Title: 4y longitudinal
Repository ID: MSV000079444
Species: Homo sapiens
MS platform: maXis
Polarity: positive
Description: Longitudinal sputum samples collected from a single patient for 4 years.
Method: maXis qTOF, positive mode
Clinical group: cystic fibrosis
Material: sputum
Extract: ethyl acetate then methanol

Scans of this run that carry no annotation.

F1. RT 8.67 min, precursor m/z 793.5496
| m/z | Relative |
| ----- | ----- |
| 146.979 | 0.22 |
| 184.074 | 1.00 |
| 605.554 | 0.32 |
| 606.559 | 0.24 |
| 666.488 | 0.54 |
| 667.492 | 0.20 |
| 725.562 | 0.99 |
| 726.561 | 0.47 |
| 733.536 | 0.15 |
| 735.539 | 0.35 |

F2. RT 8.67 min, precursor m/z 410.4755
| m/z | Relative |
| ----- | ----- |
| 178.941 | 0.08 |
| 180.958 | 0.09 |
| 222.909 | 0.10 |
| 240.038 | 0.12 |
| 264.270 | 0.29 |
| 289.129 | 0.09 |
| 321.221 | 0.08 |
| 339.225 | 0.09 |
| 374.350 | 0.08 |
| 410.476 | 1.00 |

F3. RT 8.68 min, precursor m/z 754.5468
| m/z | Relative |
| ----- | ----- |
| 146.980 | 0.19 |
| 164.012 | 0.30 |
| 184.074 | 1.00 |
| 389.309 | 0.67 |
| 390.308 | 0.22 |
| 571.475 | 0.35 |
| 666.482 | 0.38 |
| 667.487 | 0.28 |
| 695.463 | 0.26 |
| 752.574 | 0.21 |

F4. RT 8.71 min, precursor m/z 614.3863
| m/z | Relative |
| ----- | ----- |
| 126.056 | 0.21 |
| 138.057 | 0.73 |
| 168.066 | 1.00 |
| 186.078 | 0.28 |
| 204.088 | 0.49 |
| 264.271 | 0.63 |
| 366.144 | 0.89 |
| 502.502 | 0.22 |
| 520.513 | 0.51 |
| 521.511 | 0.26 |

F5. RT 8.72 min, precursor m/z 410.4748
| m/z | Relative |
| ----- | ----- |
| 111.042 | 0.19 |
| 125.003 | 0.21 |
| 180.959 | 0.30 |
| 264.273 | 0.25 |
| 265.271 | 0.42 |
| 270.237 | 0.20 |
| 361.214 | 0.22 |
| 362.258 | 0.24 |
| 371.767 | 0.23 |
| 410.474 | 1.00 |

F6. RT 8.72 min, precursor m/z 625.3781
| m/z | Relative |
| ----- | ----- |
| 138.060 | 0.41 |
| 168.066 | 0.75 |
| 226.951 | 0.40 |
| 264.274 | 1.00 |
| 308.929 | 0.41 |
| 502.496 | 0.61 |
| 594.298 | 0.45 |
| 616.378 | 0.94 |
| 617.913 | 0.48 |
| 622.051 | 0.60 |

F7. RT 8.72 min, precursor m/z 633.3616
| m/z | Relative |
| ----- | ----- |
| 114.053 | 0.31 |
| 168.065 | 0.51 |
| 226.956 | 0.90 |
| 362.936 | 0.51 |
| 365.101 | 0.35 |
| 366.121 | 0.28 |
| 430.906 | 0.30 |
| 495.808 | 0.33 |
| 631.445 | 0.28 |
| 633.368 | 1.00 |

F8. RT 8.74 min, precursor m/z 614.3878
| m/z | Relative |
| ----- | ----- |
| 126.054 | 0.42 |
| 138.056 | 0.61 |
| 168.068 | 0.82 |
| 186.076 | 0.53 |
| 204.087 | 1.00 |
| 264.271 | 0.44 |
| 366.143 | 0.72 |
| 491.505 | 0.38 |
| 520.507 | 0.40 |
| 521.513 | 0.48 |

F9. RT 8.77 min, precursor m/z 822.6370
| m/z | Relative |
| ----- | ----- |
| 103.014 | 0.14 |
| 184.074 | 1.00 |
| 185.073 | 0.14 |
| 603.410 | 0.14 |
| 611.764 | 0.18 |
| 754.547 | 0.24 |
| 757.559 | 0.19 |
| 761.539 | 0.26 |
| 763.569 | 0.20 |
| 820.630 | 0.19 |

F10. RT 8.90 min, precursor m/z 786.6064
| m/z | Relative |
| ----- | ----- |
| 124.999 | 0.04 |
| 184.075 | 1.00 |
| 185.079 | 0.12 |
| 605.558 | 0.05 |
| 786.603 | 0.08 |

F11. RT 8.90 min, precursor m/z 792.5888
| m/z | Relative |
| ----- | ----- |
| 146.984 | 0.16 |
| 184.075 | 1.00 |
| 185.077 | 0.28 |
| 605.556 | 0.29 |
| 725.562 | 0.12 |
| 726.561 | 0.12 |
| 733.526 | 0.15 |
| 735.571 | 0.12 |
| 736.522 | 0.14 |
| 792.589 | 0.13 |

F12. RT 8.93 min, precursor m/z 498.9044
| m/z | Relative |
| ----- | ----- |
| 158.965 | 0.99 |
| 226.954 | 1.00 |
| 235.065 | 0.29 |
| 258.280 | 0.27 |
| 278.916 | 0.38 |
| 281.131 | 0.26 |
| 322.874 | 0.30 |
| 327.228 | 0.32 |
| 437.221 | 0.27 |
| 496.397 | 0.25 |
